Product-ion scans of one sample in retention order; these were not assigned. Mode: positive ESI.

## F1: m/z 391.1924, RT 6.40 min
Peak m/z,intensity (%)
161.1033,64
181.9301,51
186.0703,60
226.0832,51
292.8158,53
299.0729,56
305.1180,60
306.8583,60
308.1667,58
311.1241,74
347.2487,56
362.1399,90
368.2312,71
369.1649,67
389.2597,100

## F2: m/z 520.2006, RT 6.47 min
Peak m/z,intensity (%)
211.0620,52
235.1443,56
237.1102,79
263.1287,53
278.2144,69
279.2148,61
289.1159,56
293.0844,64
296.0007,60
323.8199,56
327.1583,59
368.9259,80
373.2687,72
375.2010,57
386.2031,53
395.4785,83
402.2180,52
409.2236,60
422.2870,60
445.1969,56
453.9467,53
474.5583,64
482.0779,64
488.1784,65
495.9997,52
499.5072,52
517.2448,53
518.3179,100

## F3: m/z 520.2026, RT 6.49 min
Peak m/z,intensity (%)
111.9727,58
123.0387,62
144.0740,72
191.0889,65
198.0523,61
242.0466,100
316.2694,71
342.2048,97
379.1921,62
393.2216,70
405.8487,62
432.2237,64
433.1290,67
438.9666,71
445.1960,70
452.9035,59
453.2762,68
456.2804,68
463.1875,78
469.3831,65
477.6529,59
479.1413,59
498.4943,62
516.4160,78
517.3694,80
517.7340,68
518.3139,64
518.3738,96

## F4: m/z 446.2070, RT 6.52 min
Peak m/z,intensity (%)
128.9570,71
249.0996,51
250.1181,100
265.1397,52
299.1959,45
319.2241,53
321.2180,53
371.3370,61
375.2464,40
375.3932,55
377.2534,51
381.0932,51
385.1826,68
387.2003,53
391.1373,48
394.2404,56
397.2011,55
403.1790,40
404.2591,65
405.1357,48
416.7520,62
420.1751,53
428.8333,47
429.2248,51
444.1850,49
444.3079,51

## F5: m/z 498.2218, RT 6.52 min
Peak m/z,intensity (%)
113.0851,9
143.1394,9
147.0413,9
147.1183,11
155.0256,17
157.0225,9
164.0736,31
172.0516,10
183.0202,37
184.0235,10
191.1413,10
197.1238,9
204.0332,10
243.2803,12
250.1024,9
260.0667,9
267.1685,9
314.1641,9
322.1566,11
369.1891,9
370.2345,14
378.2255,20
387.2160,10
397.1852,10
463.2819,9
466.2358,100
467.2431,11
468.2344,46

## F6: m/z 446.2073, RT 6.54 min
Peak m/z,intensity (%)
99.0774,53
121.1022,47
140.9130,48
195.9609,58
209.1153,48
254.1182,55
329.2130,43
330.2029,53
374.8735,48
375.2357,47
376.2385,56
378.7939,53
383.1202,43
383.1748,56
384.3714,49
385.1754,51
395.2886,43
409.2961,49
409.6919,42
415.2673,60
417.2768,47
422.4997,49
442.3633,44
443.1798,56
443.2803,45
444.3093,100

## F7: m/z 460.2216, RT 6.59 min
Peak m/z,intensity (%)
121.0671,78
158.9660,72
171.0484,81
179.9625,67
206.0736,64
248.2528,74
252.9934,69
268.2399,98
271.2300,85
289.0786,69
307.1878,74
315.1776,69
349.1306,67
359.2560,69
363.2003,85
366.2060,81
372.8728,72
385.0348,66
397.1660,76
404.9601,100
416.0015,69
419.1893,97
421.1797,81
423.0888,67
432.0538,69
436.2038,72
441.3720,81
458.3372,71

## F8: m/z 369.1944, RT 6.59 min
Peak m/z,intensity (%)
123.0191,9
123.0400,17
137.0559,14
139.0771,9
142.1628,11
153.0521,15
167.1003,8
189.0374,10
225.1103,100
226.1167,26
227.1275,26
228.1292,10
228.1910,8
239.1213,19
240.1405,8
255.0452,9
268.0835,10
270.3109,17
289.2207,8
291.2241,8
307.0705,12
324.3213,8
325.1639,8
327.1979,9
350.3101,9
351.1962,8
353.3444,8
367.2903,9

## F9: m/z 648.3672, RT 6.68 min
Peak m/z,intensity (%)
123.1340,5
138.0532,14
139.0557,4
140.0735,4
155.9601,4
160.1374,8
161.1361,5
173.1158,5
226.9561,5
236.1291,4
250.1856,8
278.1706,8
296.1826,45
307.1859,5
312.1473,5
319.1964,4
333.1638,4
349.2574,8
375.2466,6
376.8991,4
393.2345,100
394.2382,20
395.2511,5
545.7941,4
549.6592,5
559.7534,5
628.8459,4
633.5600,5

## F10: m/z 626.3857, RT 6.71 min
Peak m/z,intensity (%)
54.9521,7
100.1121,14
116.0713,7
158.1138,7
160.1318,15
161.1335,7
196.1665,7
220.9323,6
224.1992,6
228.1987,6
235.1329,7
256.1894,16
257.1854,7
274.2088,6
300.1232,8
341.2654,9
347.2411,6
370.8626,8
371.1808,7
371.2556,100
372.1935,8
372.2574,28
373.2630,13
375.2539,7
389.2713,7
392.3828,6
564.7923,7
623.3762,8

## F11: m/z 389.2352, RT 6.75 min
Peak m/z,intensity (%)
107.9690,38
135.0492,42
169.0843,38
175.1006,40
213.1283,37
227.8787,59
231.0888,43
232.0213,43
248.0994,40
249.1441,45
255.0200,34
262.2001,59
303.1746,35
323.0758,50
327.1982,41
329.3323,43
332.1802,45
340.8563,47
341.9518,45
342.2021,35
350.0498,46
362.7154,45
371.2113,35
384.2157,50
386.2881,47
387.1307,42
387.1620,50
387.2373,100

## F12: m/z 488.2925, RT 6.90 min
Peak m/z,intensity (%)
123.0770,25
134.0641,19
135.0543,29
161.0810,20
191.0956,20
193.1586,22
205.1110,23
224.0897,23
236.2083,23
248.1410,21
258.1491,37
261.1164,20
274.1396,100
275.1375,23
281.1477,22
288.1557,88
288.9142,23
289.9297,21
300.0656,21
338.8437,25
349.1815,20
390.8484,26
419.2759,20
420.2836,21
439.3029,29
440.3086,22
452.2079,21
471.3063,21

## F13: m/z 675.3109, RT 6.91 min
Peak m/z,intensity (%)
136.0087,5
146.0255,5
201.1288,7
209.1075,6
256.0101,8
260.9460,7
286.8851,6
288.9311,7
307.2287,9
323.2128,6
325.7361,6
349.1769,100
350.1807,19
350.2968,5
351.1831,12
352.1837,6
365.1878,6
389.2686,6
391.2891,6
394.8553,6
396.2205,7
397.1518,10
402.1398,6
404.1734,6
405.2702,7
544.2072,6
561.7529,6
606.7468,7

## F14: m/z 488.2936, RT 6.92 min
Peak m/z,intensity (%)
201.0526,10
222.1549,11
245.1375,16
246.1360,17
248.1379,10
254.0939,10
258.1477,11
274.1416,100
275.1431,44
279.0997,12
285.1286,11
288.1544,48
289.1628,22
306.1785,11
307.2706,11
315.0059,11
339.1990,11
349.1767,11
350.1851,11
365.1488,10
376.3906,11
394.2190,12
397.2906,12
409.0402,12
418.8734,26
419.2930,14
442.1877,10
471.3379,11

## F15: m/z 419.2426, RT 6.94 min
Peak m/z,intensity (%)
112.0471,86
116.9179,71
123.1124,68
158.9643,65
223.1021,86
237.0746,81
255.2086,64
286.3026,70
289.1951,67
292.1328,64
307.2485,75
307.8710,100
313.9475,92
321.2473,67
323.2274,73
335.1948,70
337.1721,68
349.1732,67
350.8894,86
351.1876,65
354.2332,83
356.1794,65
360.1937,70
364.0406,75
378.0333,97
392.3217,65
403.2701,70
415.1842,65

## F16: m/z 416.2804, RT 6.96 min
Peak m/z,intensity (%)
128.1051,91
135.0521,96
141.0861,82
165.0630,79
175.0171,82
201.0781,63
229.1068,63
258.9060,77
261.2291,71
263.9957,84
271.1691,70
271.2314,68
289.2188,63
292.1533,68
300.8866,95
306.2393,64
331.1960,71
337.2160,80
347.8954,63
349.1807,63
373.2283,70
376.8658,64
387.8256,68
390.7386,100
414.2607,64

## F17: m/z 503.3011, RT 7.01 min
Peak m/z,intensity (%)
106.0679,28
107.0476,34
173.1223,32
195.1027,29
206.0896,30
234.1038,48
247.0681,28
263.1142,28
265.1552,53
274.1166,33
290.1142,100
304.1322,49
305.1462,46
321.1747,32
329.1759,28
355.2049,28
357.2403,32
384.9911,29
397.1692,28
401.1924,32
423.1987,27
433.1624,31
437.2303,31
438.2044,28
450.1599,28
500.2917,34
500.3337,28
501.3233,53

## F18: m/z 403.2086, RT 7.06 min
Peak m/z,intensity (%)
149.0547,66
175.1497,79
220.9332,70
243.0630,100
257.0410,72
267.9301,91
284.2709,66
291.1219,68
305.1833,91
310.3148,89
321.2326,74
323.2006,77
334.2829,85
343.2295,72
355.3670,72
357.1209,66
363.2080,79
374.3152,75
378.6508,94
401.1734,81

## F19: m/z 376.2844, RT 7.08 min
Peak m/z,intensity (%)
143.9014,72
166.1183,77
176.9713,100
183.0121,72
200.0253,91
216.7621,82
222.0939,70
234.1560,70
237.1432,63
245.2048,100
251.0943,67
259.2371,63
266.9244,72
277.1775,77
280.1859,81
297.2407,74
305.1623,79
309.2006,74
311.2537,89
316.2555,61
330.1880,61
331.1541,95
342.2199,72
344.9123,86
364.1981,86
374.1763,68

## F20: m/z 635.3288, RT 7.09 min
Peak m/z,intensity (%)
111.0055,49
147.0814,51
208.1890,44
238.9514,43
248.1262,51
249.0114,48
252.1200,45
257.1143,46
296.1782,100
313.2127,51
329.1620,48
348.3018,44
349.1802,85
362.9341,49
363.1925,42
386.0897,45
410.2539,57
411.2496,42
415.3484,45
437.3725,46
440.2276,51
472.8091,48
486.8696,45
574.7379,44
591.3225,51
627.4452,48
632.5142,46
633.4504,58

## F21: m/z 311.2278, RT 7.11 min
Peak m/z,intensity (%)
95.0851,34
97.9665,36
125.1013,38
161.0993,39
173.1147,43
174.9048,61
182.8372,36
216.9877,39
217.1196,54
218.9000,51
230.8913,39
230.9579,47
235.2015,43
243.1621,36
245.1831,33
248.1456,47
253.1986,37
262.1284,41
266.0961,39
268.2980,33
270.1426,35
287.0823,39
288.2398,40
290.1990,33
292.1956,36
309.1317,100
309.1873,62
309.2414,56

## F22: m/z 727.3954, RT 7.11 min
Peak m/z,intensity (%)
158.9651,15
235.8672,17
290.1685,16
302.1527,16
328.8625,16
371.1994,15
372.1354,14
372.2878,27
376.3161,53
377.3201,36
416.8624,16
420.1392,16
426.2134,14
427.2204,14
441.2895,18
442.8952,14
445.3818,14
504.2679,14
577.3694,14
599.7715,19
614.3757,100
615.3816,49
618.9415,15
634.7582,15
661.7181,19
673.4498,15
707.2938,20
725.4774,16

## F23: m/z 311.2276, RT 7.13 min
Peak m/z,intensity (%)
111.0454,44
131.0321,60
136.0398,59
204.9577,44
215.0315,65
235.1591,59
243.9418,48
248.8987,54
274.0421,46
276.9120,42
293.2512,56
309.1297,52
309.2069,100

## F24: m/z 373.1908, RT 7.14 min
Peak m/z,intensity (%)
119.0866,63
193.0466,56
194.1152,66
202.0907,60
202.1275,63
210.0942,60
235.1255,56
253.1799,77
269.1725,68
272.1317,58
302.8833,73
345.9593,63
353.0230,76
355.6524,100
371.1653,55
371.2117,68
371.2535,66
373.1883,65

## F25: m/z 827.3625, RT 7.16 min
Peak m/z,intensity (%)
218.9207,9
226.9506,17
240.9705,12
270.9741,9
327.1438,17
365.1928,19
366.2082,9
376.3313,8
377.3355,10
395.1742,7
401.2093,7
423.3109,8
425.2148,100
426.2195,24
427.2231,7
451.2043,8
454.8338,9
497.8324,8
500.7891,10
554.8735,9
560.9692,9
585.5358,8
635.1346,7
710.8018,8
733.2891,8
784.0486,9
796.7357,7
825.4308,8

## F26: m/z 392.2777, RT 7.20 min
Peak m/z,intensity (%)
122.0577,19
147.9296,10
149.0231,9
178.0821,10
178.1246,14
206.1499,17
207.1592,54
221.1777,9
222.1434,12
236.1607,21
248.1361,10
248.1600,12
250.1802,12
264.1950,29
265.1978,9
275.1804,13
276.1935,100
277.1930,13
290.2092,15
306.3138,10
323.2575,10
372.2121,11
373.7146,10
374.3025,35
375.3159,17
389.2671,18
390.2293,9
390.2733,27

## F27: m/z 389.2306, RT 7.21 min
Peak m/z,intensity (%)
94.0286,23
108.0488,16
151.0044,14
172.0065,15
173.8695,22
191.0719,17
207.1614,39
207.1968,22
208.1545,17
219.1355,15
219.8902,22
220.1652,18
222.1532,20
225.0511,15
236.1608,23
247.1873,14
250.1745,23
264.1941,26
276.0051,15
276.1929,100
305.1553,15
320.2559,15
351.1632,16
358.2194,14
374.2994,65
375.3049,24
387.2712,16
389.2289,24

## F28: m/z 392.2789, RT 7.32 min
Peak m/z,intensity (%)
108.0410,6
122.0580,6
136.0716,7
150.0885,9
164.1037,12
165.1107,5
177.1265,7
178.1201,15
179.1269,6
180.1010,6
192.1369,12
206.1519,5
220.1660,22
221.1744,100
222.1797,23
235.1898,8
236.1613,17
238.1764,8
249.2043,6
250.1760,56
251.1792,7
264.1926,8
276.1929,16
290.2080,19
347.3146,6
374.3032,47
375.3067,20
390.2778,5

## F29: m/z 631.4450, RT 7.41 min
Peak m/z,intensity (%)
89.0732,5
142.1639,5
145.0730,4
158.9622,8
232.9118,4
261.1077,4
261.1720,6
262.1767,100
262.2793,5
263.1238,10
263.1827,21
277.1992,5
290.2138,4
301.1602,5
310.1924,5
325.2669,4
345.1185,6
374.3189,4
375.3080,4
380.9336,5
390.9717,5
392.3145,67
392.8112,5
393.3169,18
407.2046,5
424.8907,4
430.9041,5
555.4485,5

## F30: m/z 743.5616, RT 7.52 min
Peak m/z,intensity (%)
164.1086,9
167.8847,8
220.9328,6
226.9529,10
236.8919,6
250.1729,7
270.9770,6
315.1699,6
338.9186,9
343.1959,6
367.2077,7
374.3010,100
375.3050,38
376.3184,6
392.3197,12
392.3900,8
394.3197,8
400.9975,6
407.1772,6
422.1560,8
442.3047,8
501.2917,7
540.7897,6
565.1233,6
572.0266,6
610.1216,7
638.7946,6
695.3950,6

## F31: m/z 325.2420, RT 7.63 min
Peak m/z,intensity (%)
100.0768,66
117.0710,75
138.1336,55
161.1295,69
171.1173,54
177.0900,70
189.1237,79
213.1093,83
222.1407,87
224.9759,55
226.2132,55
230.0872,55
263.1241,61
266.8392,82
267.0472,94
267.2619,59
269.2988,68
271.0551,73
272.1766,63
286.3070,100
287.1523,75
291.0598,72
308.2698,61
315.7277,73
322.3344,69
323.1687,59
323.2452,63
323.3533,86

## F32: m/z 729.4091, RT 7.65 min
Peak m/z,intensity (%)
158.9622,30
163.0293,20
226.9510,18
243.9440,19
288.7358,19
310.0786,17
319.1593,16
325.2668,16
327.2723,18
351.9122,23
361.1771,17
374.3024,16
380.0136,18
386.2568,16
408.2370,16
417.2677,17
474.8479,18
520.3531,17
528.8505,16
555.2139,17
596.6845,19
616.3911,100
617.3969,39
665.1757,16
681.2030,18
686.4814,18
714.5974,21
727.4286,25

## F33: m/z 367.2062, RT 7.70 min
Peak m/z,intensity (%)
132.0404,33
139.0426,37
140.0768,35
141.0960,31
141.1220,38
165.0197,32
172.1027,39
192.9934,40
224.1978,43
233.2005,46
260.1601,41
285.8491,36
297.0275,48
298.1431,41
301.2205,46
302.1971,39
315.7456,54
319.0387,32
325.2159,57
326.2164,46
327.2071,31
327.2287,73
336.3105,36
343.2323,38
345.2036,38
346.2173,38
365.1924,30
365.2698,100

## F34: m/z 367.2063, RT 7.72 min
Peak m/z,intensity (%)
125.0232,25
133.9126,27
133.9886,27
157.0963,29
195.9513,28
204.2285,26
217.7793,29
231.0844,25
282.8997,26
286.3169,29
288.2021,36
298.8615,27
311.1660,35
325.2035,33
327.2283,45
328.2271,25
342.9079,27
347.2881,30
351.3826,37
352.3605,34
361.3815,36
365.1518,30
365.1972,25
365.2644,100

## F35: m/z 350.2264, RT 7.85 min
Peak m/z,intensity (%)
90.9741,64
109.0972,50
111.1192,55
121.0985,42
159.1150,43
161.1315,43
177.1189,100
218.9433,49
235.0969,47
235.1319,48
251.1595,53
273.1751,57
295.1927,55
307.0863,50
310.2640,41
313.2773,47
316.7074,51
331.2524,42
335.2949,49
336.2973,49
348.2634,28
348.6682,59

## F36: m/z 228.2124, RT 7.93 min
Peak m/z,intensity (%)
44.9003,30
55.9140,30
87.9239,20
97.0997,22
109.1120,20
128.9469,21
130.9985,58
134.9439,23
135.1242,26
140.1452,28
143.9579,28
145.9350,24
153.9747,19
161.9490,28
163.9400,26
172.1706,19
175.1177,30
177.1351,37
181.9493,28
185.1201,19
185.9304,28
186.9575,100
190.1239,22
191.1789,22
194.1229,24
198.1551,22
204.1716,30
221.2255,21

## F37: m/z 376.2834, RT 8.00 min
Peak m/z,intensity (%)
122.1458,57
165.0559,49
195.1394,78
243.9428,100
264.9269,76
274.1375,60
284.1703,56
288.9295,51
299.6781,72
309.9326,62
318.8406,61
327.1438,67
339.9969,78
351.9134,51
355.1608,51
374.3062,90
374.7465,49

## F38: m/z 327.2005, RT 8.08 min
Peak m/z,intensity (%)
135.0552,46
187.1293,44
206.1844,31
231.9115,43
233.7940,53
237.2323,30
257.1368,34
260.1191,35
261.9129,36
265.1040,41
268.2787,37
285.1069,34
285.2783,39
286.3105,82
287.3066,34
290.2094,40
304.9332,39
309.1484,34
310.1743,39
325.1584,67
325.1915,42
325.2726,100

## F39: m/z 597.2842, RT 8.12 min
Peak m/z,intensity (%)
169.0834,81
218.0795,72
220.9361,74
226.9627,70
248.0642,87
259.0896,62
263.1250,79
284.1804,79
304.1206,83
311.2545,85
342.8831,68
347.1370,75
367.2502,92
374.2190,75
374.8466,96
398.2059,100
406.2748,94
429.1765,83
464.8264,72
488.7596,85
548.8671,66
558.2486,70
560.8608,77
593.4926,92
595.3815,60

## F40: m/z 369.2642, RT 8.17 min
Peak m/z,intensity (%)
133.1013,54
211.1655,49
218.1057,66
253.0750,67
255.2034,54
292.9645,54
303.9433,82
324.3208,58
327.2274,73
328.2296,78
345.2435,100
355.3216,81
361.2270,78
367.2076,52

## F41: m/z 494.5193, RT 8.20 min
Peak m/z,intensity (%)
140.9944,68
142.0217,57
201.0506,70
214.9142,49
220.9356,99
223.1415,49
226.9532,51
237.1043,72
242.2782,47
243.9380,49
288.9206,76
294.9394,59
299.1678,58
317.1650,49
415.2423,58
418.8792,100
461.2672,68
462.2549,53
490.9384,61
491.2221,51
492.3016,47
492.5480,51
492.8580,49

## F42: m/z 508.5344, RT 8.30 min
Peak m/z,intensity (%)
140.0019,72
168.8403,65
181.0177,75
220.9351,90
223.1004,60
251.1254,75
294.9333,68
305.1487,78
306.8951,67
320.2847,75
321.2041,65
337.1595,78
337.2545,83
338.1561,48
342.6621,87
342.8979,80
365.1900,58
371.1729,70
377.2544,100
378.2289,60
387.8004,62
392.2487,70
429.1394,63
435.3055,63
450.7928,85
452.2574,77
464.8092,63
474.4334,68

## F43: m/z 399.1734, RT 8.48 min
Peak m/z,intensity (%)
141.0470,90
142.9581,73
143.8803,61
168.0271,54
173.0989,66
190.8937,57
191.1412,67
213.0436,75
229.0724,72
262.9384,75
263.9266,58
286.3115,67
292.8361,55
304.1247,58
307.2627,96
307.2906,70
312.1544,66
339.2977,67
359.1323,64
364.3567,100
365.3658,58
366.3591,67
373.2618,69
380.3449,57
381.8798,60
396.3070,57
397.3138,67
397.3450,55

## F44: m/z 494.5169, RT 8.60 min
Peak m/z,intensity (%)
175.9067,58
183.0694,86
210.1897,59
213.0234,54
220.9337,48
226.9559,48
237.1133,62
242.2825,49
288.9231,100
289.9186,49
294.9300,38
354.0825,48
388.0913,48
401.8043,59
419.2966,49
424.8315,46
447.3459,63
449.2590,49
454.3300,46
463.7727,57
477.3600,53
479.4882,54
485.3268,61
491.4478,47
492.4554,46
492.5409,53

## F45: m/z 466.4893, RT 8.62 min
Peak m/z,intensity (%)
71.9563,48
196.1277,41
202.0486,42
209.2215,48
226.9482,100
237.1101,51
246.9378,44
262.9254,42
266.1682,44
267.0909,47
267.1559,50
339.2861,51
342.9427,40
358.2317,50
361.2281,57
375.8457,51
402.8098,41
422.2187,44
423.3356,56
428.3573,40
429.3493,62
430.9103,45
463.2755,30
464.7500,42

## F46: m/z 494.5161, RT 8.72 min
Peak m/z,intensity (%)
113.1294,49
135.0606,62
226.9542,49
240.2650,40
242.2895,51
269.2262,48
270.3177,86
286.9560,60
288.0694,60
288.9196,57
325.2123,47
339.3387,41
345.7317,44
352.7856,43
357.1493,48
357.2094,48
383.3134,39
391.2978,51
398.7444,47
400.3870,53
413.2735,43
417.3080,57
429.1872,40
446.1493,53
471.1566,42
492.5455,100
492.5794,39
492.8002,42

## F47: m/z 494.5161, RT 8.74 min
Peak m/z,intensity (%)
165.0850,31
174.0858,28
184.0565,28
220.9374,29
226.0836,26
226.9487,56
229.1124,29
240.2702,31
243.1543,29
263.0490,29
270.3103,49
271.0838,29
277.1883,40
288.9178,40
306.2033,31
308.8843,27
347.8845,36
364.7399,32
367.3018,38
391.2978,28
400.3233,36
427.2971,29
431.1309,26
452.8102,27
453.3227,28
478.8235,34
492.2924,32
492.5434,100

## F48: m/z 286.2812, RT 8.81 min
Peak m/z,intensity (%)
102.0867,2
107.0861,3
109.0980,4
117.1243,3
142.0639,3
149.1414,3
158.1501,3
170.1658,4
185.2308,3
205.0795,3
207.1019,3
216.9316,3
220.9374,7
222.1765,3
243.2611,3
243.8915,3
249.9225,3
251.2044,3
265.2559,3
268.2986,9
269.1296,3
269.3025,3
284.2947,100

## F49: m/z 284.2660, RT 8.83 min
Peak m/z,intensity (%)
95.0860,26
100.0741,32
102.0913,100
114.0905,33
114.9465,33
116.1142,37
119.9185,33
130.0171,32
132.8502,31
142.9068,32
149.1363,34
154.1073,32
159.9264,27
177.9830,38
186.1836,30
195.9703,29
223.0846,29
228.2375,33
237.8784,34
241.0313,33
242.2469,27
244.1335,30
247.2398,29
268.3042,58
272.9684,29
275.0665,39
282.2140,30
282.2733,29

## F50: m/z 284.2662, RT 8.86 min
Peak m/z,intensity (%)
55.0520,85
84.0194,62
96.0409,66
99.0555,69
103.0760,65
120.9622,59
129.0681,81
130.1184,74
135.0563,71
135.1164,72
172.1777,56
174.0338,75
177.1661,60
183.1564,66
197.7876,76
200.2072,84
220.2139,63
224.9367,60
226.1260,66
235.2677,90
239.1289,66
239.1567,62
240.2687,57
243.1828,100
247.2396,66
265.1029,79
268.2952,85
282.2987,78

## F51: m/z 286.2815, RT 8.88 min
Peak m/z,intensity (%)
99.9069,8
103.0881,10
106.1161,11
122.9530,9
132.1516,8
141.1661,13
142.9257,10
148.9297,9
166.9775,7
175.1512,9
200.1988,8
220.9316,7
220.9675,7
240.2318,8
247.0739,9
268.3004,12
284.1185,10
284.2948,100

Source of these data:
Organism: Cyanobacteria
Acquired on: maXis
Preparation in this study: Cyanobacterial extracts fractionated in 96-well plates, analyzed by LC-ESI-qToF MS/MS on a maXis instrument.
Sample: method: LC-ESI-qToF MS/MS, maXis
Title: Cyanobacteria
Accession: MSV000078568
